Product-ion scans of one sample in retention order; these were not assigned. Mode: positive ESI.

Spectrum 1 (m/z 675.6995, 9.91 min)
83.0858   54 | 95.0850   51 | 97.1000   71 | 111.1164   83 | 114.0899   51 | 121.1008   43 | 125.1314   47 | 128.1067   53
212.2017   42 | 303.3043   168 | 321.3147   244 | 322.3181   81 | 338.3412   999 | 339.3449   298

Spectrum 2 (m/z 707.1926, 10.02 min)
123.0406   489 | 197.0817   474 | 200.9511   999 | 209.0838   428 | 226.9483   729 | 227.9513   403 | 235.1297   632 | 255.1217   489
267.1212   505 | 271.1135   520 | 309.1251   479 | 336.9261   606 | 355.0630   398 | 367.2078   408

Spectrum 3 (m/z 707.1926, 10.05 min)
184.8904   480 | 200.9515   734 | 216.9243   329 | 226.9508   999 | 235.1295   444 | 237.1091   345 | 269.1376   266 | 277.1432   309
293.1332   285 | 336.9272   416 | 367.1323   385 | 421.2196   277 | 586.4827   270 | 703.5812   480

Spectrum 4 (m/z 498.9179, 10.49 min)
90.9767   175 | 123.0429   75 | 137.0556   128 | 158.9628   410 | 181.0844   151 | 193.0853   86 | 195.0997   126 | 226.9503   999
237.1112   122 | 252.8766   79 | 253.1082   153 | 369.1903   95 | 497.2321   154 | 497.2769   103

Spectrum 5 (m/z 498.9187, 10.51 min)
90.9774   207 | 123.0398   91 | 137.0585   103 | 151.0729   84 | 158.9624   314 | 193.0823   89 | 195.0997   100 | 209.0773   134
226.9521   999 | 237.1078   185 | 267.1199   113 | 311.1473   85 | 367.1751   127 | 497.2596   94

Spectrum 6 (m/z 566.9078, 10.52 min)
123.0413   175 | 137.0556   165 | 158.9636   203 | 226.9506   999 | 251.1218   84 | 252.8764   71 | 271.1105   71 | 295.1504   94
323.1482   70 | 335.1416   73 | 353.1528   69 | 362.9277   229 | 430.9122   112 | 565.2649   114

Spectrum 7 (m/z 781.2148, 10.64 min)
103.0130   306 | 137.0578   264 | 181.0823   400 | 209.0823   367 | 211.0898   261 | 216.9202   561 | 218.9234   325 | 226.9522   999
243.0181   238 | 311.1470   306 | 352.1816   232 | 360.0242   226 | 363.1721   251 | 373.1043   245

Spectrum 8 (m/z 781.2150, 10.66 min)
200.9526   657 | 216.9248   472 | 226.9501   999 | 231.0634   337 | 243.9429   371 | 271.1115   278 | 297.1346   316 | 309.1792   341
311.1516   329 | 311.9365   303 | 356.0695   463 | 397.1743   329 | 409.1805   287 | 411.1866   299

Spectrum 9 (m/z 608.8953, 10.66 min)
64.9783   79 | 121.0654   69 | 123.0415   176 | 158.9629   114 | 165.0506   64 | 200.9524   999 | 209.0791   113 | 216.9207   108
226.9501   80 | 237.1128   72 | 293.1371   71 | 321.1608   71 | 336.9236   143 | 607.3712   85

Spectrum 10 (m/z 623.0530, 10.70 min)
90.9760   153 | 158.9642   233 | 181.0827   120 | 200.9535   112 | 216.9228   229 | 226.9485   250 | 393.9700   158 | 415.9755   138
455.9887   185 | 475.9996   194 | 477.9906   343 | 540.0026   999 | 541.0060   127 | 558.0120   158

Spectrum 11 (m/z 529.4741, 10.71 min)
90.9762   999 | 103.0106   231 | 137.0616   231 | 158.9628   808 | 181.0874   297 | 197.0782   198 | 200.9558   362 | 209.0829   173
221.1137   183 | 226.9530   605 | 295.1518   250 | 397.2207   181 | 527.3939   211 | 527.4441   379

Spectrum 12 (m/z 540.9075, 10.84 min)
123.0419   302 | 195.0975   126 | 197.0785   148 | 200.9532   999 | 226.9513   139 | 237.1109   234 | 251.1262   108 | 253.1072   99
279.1569   101 | 282.2853   191 | 295.1538   98 | 336.9260   313 | 538.2709   125 | 539.2868   254

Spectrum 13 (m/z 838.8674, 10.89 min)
132.9864   89 | 159.0382   63 | 200.9485   145 | 216.9209   191 | 218.9160   113 | 226.9516   999 | 237.1104   70 | 281.1355   78
295.1491   82 | 311.1427   78 | 352.8961   79 | 362.9263   395 | 430.9205   223 | 498.9006   146

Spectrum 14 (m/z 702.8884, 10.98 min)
123.0413   140 | 158.9688   89 | 200.9535   166 | 216.9208   106 | 226.9499   999 | 227.9566   105 | 237.1097   87 | 253.1059   74
267.1193   106 | 311.1590   88 | 339.1488   84 | 362.9260   193 | 430.9143   83 | 699.5500   73

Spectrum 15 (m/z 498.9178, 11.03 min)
90.9769   194 | 123.0416   88 | 158.9639   370 | 177.0828   46 | 179.0668   69 | 226.9510   999 | 227.9536   51 | 237.1118   92
253.1038   107 | 294.9380   55 | 365.1915   52 | 367.1819   62 | 425.2139   50 | 497.2396   133

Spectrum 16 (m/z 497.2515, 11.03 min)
90.9770   574 | 123.0416   245 | 137.0582   114 | 158.9633   999 | 165.0530   101 | 177.0898   142 | 179.0699   125 | 193.0858   143
209.0808   190 | 226.9514   315 | 237.1059   130 | 273.7985   85 | 279.1213   87 | 318.7974   101

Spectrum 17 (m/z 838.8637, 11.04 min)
123.0415   151 | 158.9644   112 | 200.9511   168 | 216.9225   129 | 226.9506   999 | 294.9395   174 | 320.8606   88 | 336.9290   116
341.0925   71 | 352.8906   83 | 362.9238   343 | 397.1955   68 | 430.9125   377 | 439.1951   68

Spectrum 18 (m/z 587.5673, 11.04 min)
90.9772   387 | 123.0426   602 | 132.9876   354 | 158.9653   691 | 181.0798   548 | 195.1029   319 | 197.0764   605 | 216.9227   999
223.0945   344 | 226.9509   451 | 237.1074   476 | 265.1046   286 | 269.1376   286 | 339.1420   351

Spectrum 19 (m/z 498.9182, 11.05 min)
90.9760   132 | 123.0418   102 | 158.9643   414 | 179.0675   72 | 181.0836   84 | 193.0871   82 | 195.0946   68 | 197.0759   96
226.9509   999 | 237.1072   85 | 253.1018   107 | 311.1484   64 | 362.9282   64 | 497.2396   105

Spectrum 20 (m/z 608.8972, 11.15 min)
64.9791   76 | 90.9740   62 | 123.0400   146 | 197.0720   79 | 200.9526   999 | 209.0775   86 | 216.9279   62 | 221.1139   132
223.0936   166 | 226.9519   74 | 237.1077   146 | 253.0970   80 | 336.9262   240 | 607.3008   62

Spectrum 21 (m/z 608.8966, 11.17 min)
64.9769   103 | 123.0408   251 | 158.9644   72 | 195.0991   61 | 197.0768   67 | 200.9518   999 | 218.9152   77 | 221.1121   74
226.9501   166 | 235.1290   87 | 237.1097   70 | 272.9809   60 | 295.1510   64 | 324.1512   69

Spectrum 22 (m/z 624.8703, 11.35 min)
90.9778   30 | 158.9658   35 | 181.0846   31 | 200.9536   35 | 216.9215   68 | 218.9203   37 | 226.9516   107 | 237.1087   33
475.9945   36 | 477.9907   51 | 540.0069   99 | 558.0182   24 | 622.0296   999 | 623.0348   173

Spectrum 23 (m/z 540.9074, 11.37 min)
83.0593   70 | 123.0403   112 | 163.0744   72 | 177.0907   74 | 195.0979   71 | 200.9502   999 | 226.9503   75 | 237.1129   78
251.1261   87 | 256.2635   143 | 282.2762   70 | 295.1515   79 | 309.1322   91 | 311.1403   95

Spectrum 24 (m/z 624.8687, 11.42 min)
90.9769   36 | 158.9637   41 | 200.9518   23 | 216.9221   69 | 218.9165   25 | 226.9496   127 | 415.9696   25 | 455.9872   33
476.0012   23 | 477.9851   71 | 540.0062   118 | 558.0225   48 | 622.0285   999 | 623.0312   208

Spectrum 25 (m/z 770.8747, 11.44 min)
123.0409   131 | 158.9633   133 | 200.9542   112 | 216.9199   145 | 223.0945   70 | 226.9502   999 | 237.1122   65 | 251.1202   93
253.1350   87 | 294.9406   163 | 311.1418   95 | 362.9247   269 | 430.9160   130 | 498.9022   94

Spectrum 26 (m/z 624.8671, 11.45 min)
123.0398   35 | 158.9632   43 | 195.1000   25 | 216.9228   76 | 226.9529   103 | 237.1100   26 | 336.9251   24 | 393.9677   27
455.9872   36 | 477.9900   59 | 540.0092   94 | 558.0196   42 | 622.0297   999 | 623.0317   198

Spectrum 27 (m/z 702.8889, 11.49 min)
107.9671   63 | 123.0406   89 | 137.0576   66 | 158.9653   165 | 193.0825   61 | 195.0974   107 | 197.0768   101 | 200.9521   103
221.1163   62 | 226.9512   999 | 237.1120   84 | 362.9252   210 | 430.9149   59 | 672.4163   64

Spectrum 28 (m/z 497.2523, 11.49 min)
90.9763   999 | 123.0419   151 | 158.9632   920 | 163.0767   84 | 181.0841   101 | 197.0787   88 | 211.0887   79 | 226.9506   460
227.9550   94 | 235.1297   103 | 237.1076   120 | 239.0886   82 | 251.1256   101 | 311.1530   102

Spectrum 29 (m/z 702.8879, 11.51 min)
90.9753   46 | 123.0418   59 | 137.0566   68 | 158.9633   153 | 197.0804   45 | 200.9498   80 | 216.9207   64 | 226.9509   999
227.9582   56 | 294.9343   60 | 362.9317   169 | 430.9096   60 | 699.5804   45 | 699.6276   47

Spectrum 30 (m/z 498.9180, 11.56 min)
83.0601   42 | 90.9766   143 | 123.0416   108 | 132.9874   44 | 137.0559   55 | 158.9630   429 | 164.0831   49 | 181.0819   83
226.9514   999 | 237.1101   109 | 253.0983   77 | 362.9199   54 | 497.2379   47 | 497.2681   60

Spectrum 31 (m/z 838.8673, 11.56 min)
158.9642   98 | 159.0418   74 | 200.9515   136 | 216.9272   80 | 226.9518   999 | 237.1100   89 | 253.1034   72 | 294.9365   68
309.1635   103 | 311.1494   88 | 362.9242   632 | 430.9121   788 | 431.9319   71 | 498.8981   251

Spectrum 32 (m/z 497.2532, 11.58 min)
80.9475   69 | 90.9763   638 | 123.0411   282 | 158.9642   999 | 181.0804   138 | 193.0862   111 | 211.0924   62 | 219.1042   65
221.1162   114 | 223.0908   78 | 226.9505   521 | 237.1094   201 | 267.1151   75 | 309.1635   64

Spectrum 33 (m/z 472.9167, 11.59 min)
64.9792   78 | 123.0393   218 | 132.9853   78 | 197.0802   70 | 200.9524   999 | 205.0455   57 | 211.0951   87 | 221.1140   90
238.1191   82 | 339.1426   60 | 359.1740   63 | 470.2024   58 | 471.3586   92

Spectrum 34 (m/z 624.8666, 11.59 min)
90.9758   21 | 158.9642   41 | 216.9247   41 | 226.9513   80 | 415.9739   22 | 477.9856   33 | 540.0023   138 | 558.0134   40
622.0297   999 | 623.0333   163

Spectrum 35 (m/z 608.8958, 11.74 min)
123.0427   109 | 137.0552   66 | 158.9637   69 | 165.0548   44 | 200.9517   999 | 223.0919   44 | 226.9510   99 | 237.1068   49
251.1266   72 | 269.1342   50 | 293.1361   67 | 336.9294   205 | 606.4229   51 | 607.3133   56

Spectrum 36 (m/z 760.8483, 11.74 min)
90.9781   104 | 123.0415   110 | 158.9631   155 | 181.0841   101 | 200.9495   112 | 216.9248   441 | 218.9195   163 | 226.9514   999
284.9057   156 | 352.8957   374 | 362.9301   218 | 420.8851   463 | 488.8669   110 | 697.6530   115

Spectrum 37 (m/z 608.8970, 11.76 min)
90.9765   122 | 123.0400   224 | 158.9650   74 | 163.0725   77 | 200.9517   999 | 209.0793   64 | 211.0950   66 | 226.9505   87
237.1064   63 | 250.1194   63 | 253.1006   69 | 268.9467   72 | 323.1465   108 | 336.9272   286

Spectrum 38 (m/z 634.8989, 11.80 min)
90.9759   141 | 137.0585   39 | 158.9635   266 | 181.0829   56 | 193.0847   86 | 207.0987   46 | 226.9516   999 | 230.9858   73
253.1111   40 | 295.1471   49 | 311.1512   67 | 362.9264   91 | 377.1956   41 | 567.3046   38

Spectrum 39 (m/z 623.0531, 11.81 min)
158.9636   246 | 200.9518   151 | 216.9219   477 | 226.9514   999 | 235.1318   117 | 351.9621   133 | 352.8979   159 | 393.9726   99
457.9785   134 | 477.9894   329 | 540.0047   698 | 558.0133   264 | 619.4317   94 | 621.3784   126

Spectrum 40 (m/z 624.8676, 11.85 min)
90.9753   53 | 158.9639   30 | 200.9513   43 | 216.9194   54 | 223.0964   21 | 226.9514   167 | 253.1048   26 | 393.9650   26
477.9857   22 | 540.0065   85 | 541.0097   23 | 558.0181   63 | 622.0289   999 | 623.0287   162

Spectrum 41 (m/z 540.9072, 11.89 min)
90.9761   91 | 123.0408   125 | 153.0515   58 | 193.0806   68 | 197.0779   57 | 200.9518   999 | 202.9574   53 | 226.9516   81
253.1045   88 | 268.9606   59 | 336.9269   246 | 538.2766   62 | 539.2800   140 | 539.3236   68

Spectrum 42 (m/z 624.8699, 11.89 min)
90.9775   43 | 158.9628   27 | 197.0774   22 | 216.9205   34 | 218.9170   32 | 226.9479   112 | 265.1070   25 | 477.9857   24
540.0037   104 | 558.0146   26 | 622.0291   999 | 623.0308   188 | 623.3011   21

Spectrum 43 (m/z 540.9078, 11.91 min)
64.9781   131 | 90.9775   65 | 123.0415   80 | 179.0679   99 | 197.0775   62 | 200.9522   999 | 209.0771   67 | 226.9470   60
235.1284   91 | 237.1081   81 | 295.1479   115 | 311.1498   62 | 311.2919   149 | 336.9272   73

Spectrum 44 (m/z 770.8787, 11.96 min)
90.9760   81 | 123.0392   70 | 158.9653   134 | 177.0929   75 | 226.9516   999 | 227.9549   116 | 267.1236   73 | 294.9374   122
307.1537   86 | 325.1664   71 | 362.9262   377 | 367.1707   64 | 430.9132   333 | 767.6558   70

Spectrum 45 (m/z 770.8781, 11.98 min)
123.0408   83 | 158.9647   134 | 163.0743   55 | 197.0781   43 | 200.9519   58 | 218.9202   53 | 226.9509   999 | 227.9566   63
237.1092   65 | 267.1130   55 | 294.9357   52 | 362.9270   361 | 430.9140   196 | 768.7285   45

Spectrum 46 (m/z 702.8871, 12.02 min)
90.9767   63 | 124.0455   39 | 132.9882   31 | 158.9630   156 | 200.9499   52 | 218.9165   29 | 226.9516   999 | 227.9556   86
307.1210   29 | 362.9233   184 | 430.9124   63 | 699.6267   36 | 700.6929   28 | 701.3723   26

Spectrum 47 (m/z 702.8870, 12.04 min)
90.9759   75 | 158.9624   216 | 195.0963   44 | 197.0790   44 | 200.9504   93 | 226.9508   999 | 251.0893   38 | 294.9381   48
295.1540   39 | 362.9246   182 | 430.9125   79 | 699.5685   42 | 699.6136   80 | 700.5951   38

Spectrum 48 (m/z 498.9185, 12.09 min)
83.0607   36 | 90.9760   192 | 123.0413   70 | 137.0540   52 | 158.9631   415 | 179.0680   43 | 181.0811   41 | 195.0990   49
226.9509   999 | 227.9516   49 | 237.1060   58 | 251.1237   36 | 253.1431   34 | 497.2383   74

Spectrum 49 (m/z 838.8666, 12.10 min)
158.9639   91 | 175.0349   79 | 216.9231   68 | 226.9497   718 | 227.9554   173 | 294.9404   172 | 298.9805   91 | 336.9267   81
362.9269   627 | 430.9141   999 | 431.9146   141 | 498.8996   142 | 566.8888   72 | 650.8580   54

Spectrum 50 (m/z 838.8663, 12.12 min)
90.9767   104 | 158.9662   146 | 200.9548   115 | 226.9515   999 | 227.9539   79 | 237.1043   107 | 294.9392   211 | 321.1649   93
362.9268   571 | 377.1625   74 | 430.9126   622 | 434.9477   81 | 498.9013   151 | 566.8907   196

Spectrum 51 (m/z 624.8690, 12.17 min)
90.9759   32 | 158.9629   48 | 197.0802   29 | 200.9523   29 | 216.9225   70 | 218.9203   33 | 226.9510   148 | 237.1074   30
393.9682   23 | 477.9913   36 | 540.0046   85 | 558.0146   34 | 622.0280   999 | 623.0348   205

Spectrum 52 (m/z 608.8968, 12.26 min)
64.9770   117 | 90.9759   62 | 123.0405   89 | 158.9623   117 | 177.0879   50 | 200.9521   999 | 226.9497   189 | 237.1115   70
238.1117   55 | 253.1032   48 | 295.1600   51 | 307.1523   63 | 336.9276   278 | 607.3547   52

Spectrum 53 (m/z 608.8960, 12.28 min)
64.9767   65 | 123.0420   109 | 158.9627   72 | 193.0855   66 | 197.0784   56 | 200.9521   999 | 201.9559   49 | 226.9530   184
237.1122   107 | 251.1245   64 | 253.1021   65 | 323.1427   52 | 336.9275   163 | 606.4003   51

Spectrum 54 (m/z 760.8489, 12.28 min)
158.9630   87 | 197.0776   64 | 200.9544   75 | 216.9232   321 | 218.9155   73 | 226.9516   999 | 284.9102   58 | 294.9387   113
296.9993   56 | 323.1435   56 | 352.8973   193 | 354.8988   63 | 362.9208   97 | 420.8886   117

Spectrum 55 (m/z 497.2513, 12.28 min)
83.0620   96 | 90.9764   999 | 137.0551   81 | 158.9636   731 | 179.0657   65 | 191.0673   84 | 193.0821   114 | 209.0779   71
226.9505   680 | 237.1074   92 | 251.0879   86 | 251.1282   118 | 293.1328   86 | 497.2451   72

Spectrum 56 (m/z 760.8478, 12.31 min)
123.0387   126 | 158.9654   131 | 216.9244   234 | 218.9208   187 | 226.9512   999 | 294.9409   115 | 352.8980   348 | 353.9165   110
362.9241   113 | 367.1667   82 | 377.2314   77 | 420.8856   122 | 422.8843   120 | 430.9198   88

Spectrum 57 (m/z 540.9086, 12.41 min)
64.9764   101 | 90.9768   118 | 121.0645   100 | 123.0408   272 | 135.0021   90 | 181.0810   88 | 200.9512   999 | 209.0806   92
235.1288   93 | 256.2644   251 | 293.1679   87 | 295.1163   86 | 295.1497   115 | 307.1512   124

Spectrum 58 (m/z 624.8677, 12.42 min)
123.0418   26 | 158.9628   70 | 200.9548   43 | 216.9227   91 | 226.9517   80 | 253.1063   21 | 540.0076   115 | 558.0136   30
622.0298   999 | 623.0342   159

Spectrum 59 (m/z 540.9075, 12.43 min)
123.0411   89 | 137.0563   128 | 158.9633   55 | 181.0827   65 | 200.9512   999 | 226.9538   91 | 237.1085   61 | 253.1400   81
267.1194   76 | 293.1345   59 | 295.1139   61 | 336.9287   408 | 404.9115   59 | 539.2830   164

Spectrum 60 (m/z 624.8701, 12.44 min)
90.9757   46 | 123.0408   38 | 158.9634   62 | 200.9523   55 | 216.9231   108 | 218.9197   27 | 226.9514   185 | 393.9712   37
475.9978   23 | 477.9854   40 | 540.0092   136 | 558.0113   42 | 622.0285   999 | 623.0307   176

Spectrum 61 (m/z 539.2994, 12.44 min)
64.9776   84 | 123.0448   79 | 158.9639   157 | 179.0667   154 | 179.1038   102 | 181.0838   128 | 195.1009   82 | 200.9511   999
209.0816   135 | 226.9504   86 | 235.1283   107 | 237.1093   127 | 251.1267   102 | 537.2470   95

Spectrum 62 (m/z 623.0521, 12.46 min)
90.9753   252 | 123.0407   230 | 158.9658   258 | 216.9229   303 | 226.9491   626 | 277.1375   119 | 279.1193   151 | 413.9840   116
455.9908   126 | 475.9991   182 | 477.9874   510 | 478.9713   140 | 540.0105   999 | 558.0151   339

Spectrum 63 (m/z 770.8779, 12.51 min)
90.9759   73 | 123.0413   71 | 158.9622   152 | 205.1209   46 | 216.9212   52 | 226.9514   999 | 295.1465   66 | 362.9277   419
363.9246   51 | 394.8833   57 | 420.8869   48 | 430.9173   181 | 498.9015   83 | 768.5516   46

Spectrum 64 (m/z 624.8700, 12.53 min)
137.0583   21 | 158.9637   58 | 200.9512   34 | 216.9224   53 | 226.9516   122 | 237.1068   27 | 393.9710   22 | 455.9857   32
475.9925   25 | 477.9931   44 | 540.0037   105 | 558.0108   28 | 622.0280   999 | 623.0305   165

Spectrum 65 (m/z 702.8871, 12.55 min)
90.9758   69 | 103.0139   28 | 123.0422   58 | 137.0549   49 | 158.9627   152 | 165.0501   26 | 225.0874   26 | 226.9509   999
228.9548   32 | 237.1100   47 | 294.9357   39 | 298.9714   32 | 362.9251   112 | 699.6152   28

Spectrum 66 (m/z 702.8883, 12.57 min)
123.0427   67 | 158.9634   153 | 181.0819   30 | 197.0793   51 | 200.9535   57 | 216.9231   42 | 226.9508   999 | 227.9547   44
294.9400   81 | 298.9709   35 | 336.9311   28 | 362.9273   179 | 699.6190   50 | 700.6284   33

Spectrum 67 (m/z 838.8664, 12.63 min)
90.9772   91 | 158.9631   167 | 179.0700   74 | 216.9238   121 | 226.9508   999 | 227.9503   86 | 268.9700   74 | 294.9372   174
298.9817   67 | 323.1479   64 | 362.9259   847 | 430.9150   796 | 498.8990   152 | 566.8867   128

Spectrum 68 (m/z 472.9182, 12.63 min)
123.0417   92 | 124.0473   49 | 137.0574   57 | 158.9655   56 | 165.0558   64 | 198.9743   48 | 200.9522   999 | 205.0449   50
209.0785   79 | 226.9505   57 | 340.1614   52 | 471.2200   124 | 471.2794   59

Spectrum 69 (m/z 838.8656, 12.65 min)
198.9527   58 | 203.0720   59 | 226.9514   933 | 255.1230   60 | 294.9383   198 | 326.9017   80 | 362.9247   999 | 378.9139   72
430.9145   779 | 431.9099   60 | 498.9061   138 | 514.8873   59 | 566.8868   360 | 634.8828   95

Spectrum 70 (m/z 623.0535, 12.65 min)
80.9494   125 | 158.9639   357 | 200.9543   157 | 216.9243   363 | 218.9182   110 | 226.9517   752 | 352.8909   130 | 393.9725   132
455.9883   217 | 457.9838   113 | 477.9874   308 | 540.0053   999 | 541.0087   211 | 558.0219   250

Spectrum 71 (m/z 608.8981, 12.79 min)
64.9788   42 | 123.0402   46 | 158.9643   61 | 200.9519   999 | 205.0428   69 | 226.9530   84 | 235.1307   55 | 237.1081   75
253.1058   54 | 263.1600   40 | 281.0995   51 | 311.1466   56 | 336.9243   176 | 607.3184   41

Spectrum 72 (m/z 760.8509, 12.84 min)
158.9622   268 | 200.9554   141 | 211.0983   99 | 216.9218   436 | 218.9212   118 | 226.9510   999 | 251.1249   84 | 352.8992   262
354.8962   109 | 362.9236   180 | 420.8851   250 | 430.9103   102 | 488.8795   70 | 757.3955   77

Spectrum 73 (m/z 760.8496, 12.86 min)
123.0420   76 | 158.9640   94 | 195.0965   64 | 200.9515   158 | 209.0804   85 | 216.9218   241 | 218.9184   130 | 226.9510   999
352.8962   313 | 354.8952   128 | 362.9247   124 | 420.8863   204 | 430.9180   150 | 488.8707   60

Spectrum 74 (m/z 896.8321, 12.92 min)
158.9642   129 | 216.9194   133 | 226.9516   999 | 352.8969   217 | 362.9268   319 | 420.8873   336 | 422.8860   125 | 430.9135   429
488.8740   175 | 498.9003   188 | 556.8614   195 | 566.8897   144 | 624.8484   211 | 692.8373   126

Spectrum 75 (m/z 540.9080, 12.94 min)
64.9773   66 | 90.9782   53 | 123.0417   170 | 151.0705   51 | 158.9649   63 | 179.1045   54 | 181.0898   49 | 200.9513   999
237.1098   91 | 256.2617   115 | 283.1126   55 | 283.2654   81 | 311.2929   92 | 539.3098   52

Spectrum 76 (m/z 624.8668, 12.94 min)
90.9762   22 | 123.0423   66 | 158.9643   33 | 200.9529   32 | 216.9245   80 | 218.9164   21 | 226.9514   189 | 455.9851   28
475.9910   27 | 477.9906   51 | 540.0049   127 | 558.0163   54 | 622.0288   999 | 623.0281   202

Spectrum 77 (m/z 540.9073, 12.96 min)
64.9782   116 | 90.9756   117 | 123.0397   71 | 181.0820   89 | 197.0777   97 | 200.9517   999 | 209.0765   70 | 235.1305   72
237.1142   85 | 251.1269   63 | 256.2643   89 | 311.2993   57 | 312.2963   61 | 336.9299   57

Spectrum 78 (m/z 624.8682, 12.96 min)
90.9765   36 | 123.0417   30 | 158.9656   68 | 181.0882   22 | 200.9537   33 | 216.9225   77 | 226.9513   105 | 228.9107   23
237.1104   28 | 477.9897   64 | 540.0062   78 | 558.0195   51 | 622.0297   999 | 623.0316   249

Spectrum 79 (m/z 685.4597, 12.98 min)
90.9754   277 | 158.9626   378 | 200.9496   251 | 216.9217   518 | 218.9204   205 | 226.9517   999 | 239.0863   187 | 251.1241   257
293.1400   181 | 295.1489   208 | 309.1301   205 | 349.1599   218 | 437.2030   220 | 683.6287   382

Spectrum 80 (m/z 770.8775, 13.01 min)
158.9627   160 | 175.0320   55 | 216.9287   51 | 226.9509   999 | 281.1467   48 | 294.9376   99 | 298.9717   47 | 309.1670   51
336.9215   47 | 351.1734   41 | 352.8988   45 | 362.9267   393 | 430.9161   156 | 498.8989   103

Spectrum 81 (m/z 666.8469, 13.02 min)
158.9626   84 | 216.9226   100 | 221.1157   70 | 226.9524   999 | 253.1040   75 | 327.0059   83 | 336.9227   88 | 362.9294   223
394.8852   103 | 464.8716   85 | 607.3893   221 | 663.4569   115 | 664.4588   63 | 665.3437   124

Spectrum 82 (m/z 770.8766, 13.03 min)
90.9773   74 | 158.9633   177 | 200.9524   97 | 226.9509   999 | 237.1082   34 | 281.1325   35 | 294.9401   61 | 298.9695   42
351.1775   29 | 362.9250   289 | 430.9139   172 | 439.1981   30 | 479.2080   28 | 498.9094   48

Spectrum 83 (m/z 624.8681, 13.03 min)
158.9624   53 | 200.9485   24 | 216.9240   74 | 226.9507   91 | 415.9720   26 | 455.9878   21 | 475.9828   22 | 477.9875   42
540.0049   102 | 558.0187   58 | 622.0285   999 | 623.0267   174

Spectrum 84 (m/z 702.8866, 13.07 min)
90.9765   70 | 123.0421   21 | 158.9634   293 | 179.0715   34 | 200.9498   121 | 216.9194   24 | 226.9509   999 | 227.9572   67
294.9361   87 | 310.9256   23 | 325.1622   23 | 362.9254   122 | 430.9134   86 | 699.3632   23

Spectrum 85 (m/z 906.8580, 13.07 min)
90.9768   69 | 158.9622   175 | 216.9265   61 | 226.9523   999 | 294.9372   70 | 336.9230   108 | 362.9256   599 | 430.9156   623
472.9110   79 | 498.9012   252 | 530.8673   60 | 566.8925   68 | 567.8893   79 | 702.8756   75

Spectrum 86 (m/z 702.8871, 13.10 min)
90.9771   127 | 123.0414   25 | 158.9637   219 | 200.9479   63 | 216.9223   29 | 226.9505   999 | 227.9572   31 | 251.1225   25
267.1134   26 | 294.9419   75 | 362.8495   25 | 362.9248   163 | 363.9425   27 | 430.9109   75

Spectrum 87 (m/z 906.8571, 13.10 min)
90.9782   79 | 158.9631   119 | 200.9529   92 | 226.9516   999 | 227.9561   74 | 336.9228   177 | 362.9256   729 | 363.9227   72
430.9105   630 | 431.9162   162 | 472.9044   88 | 498.9026   194 | 566.8913   157 | 634.8879   126

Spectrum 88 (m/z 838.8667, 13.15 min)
90.9768   26 | 158.9637   107 | 226.9510   999 | 294.9378   263 | 336.9289   27 | 362.9255   863 | 363.9316   42 | 364.9327   34
430.9116   766 | 431.9177   70 | 498.8995   250 | 499.9019   27 | 566.8854   145 | 634.8809   58

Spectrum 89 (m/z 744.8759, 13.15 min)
83.0598   199 | 158.9646   156 | 200.9519   940 | 216.9222   39 | 226.9512   208 | 310.9251   50 | 336.9262   999 | 362.9241   105
404.9180   261 | 405.9163   54 | 420.8865   36 | 472.9009   125 | 540.8890   68 | 582.8784   32

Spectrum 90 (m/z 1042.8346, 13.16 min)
158.9654   111 | 226.9525   803 | 336.9256   130 | 362.9251   593 | 430.9127   999 | 431.9211   102 | 498.9040   431 | 566.8869   513
634.8755   414 | 635.8780   134 | 702.8627   488 | 770.8512   288 | 838.8339   168 | 906.8312   92

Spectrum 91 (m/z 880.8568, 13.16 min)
158.9634   99 | 200.9535   398 | 216.9264   69 | 226.9521   796 | 264.9200   69 | 336.9281   999 | 362.9244   269 | 404.9152   619
430.9094   110 | 472.9010   673 | 540.8901   300 | 566.8846   74 | 608.8766   399 | 676.8817   85

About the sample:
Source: Homo sapiens
Mass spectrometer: maXis
This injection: material: feces; clinical group: ulcerative colitis
Title: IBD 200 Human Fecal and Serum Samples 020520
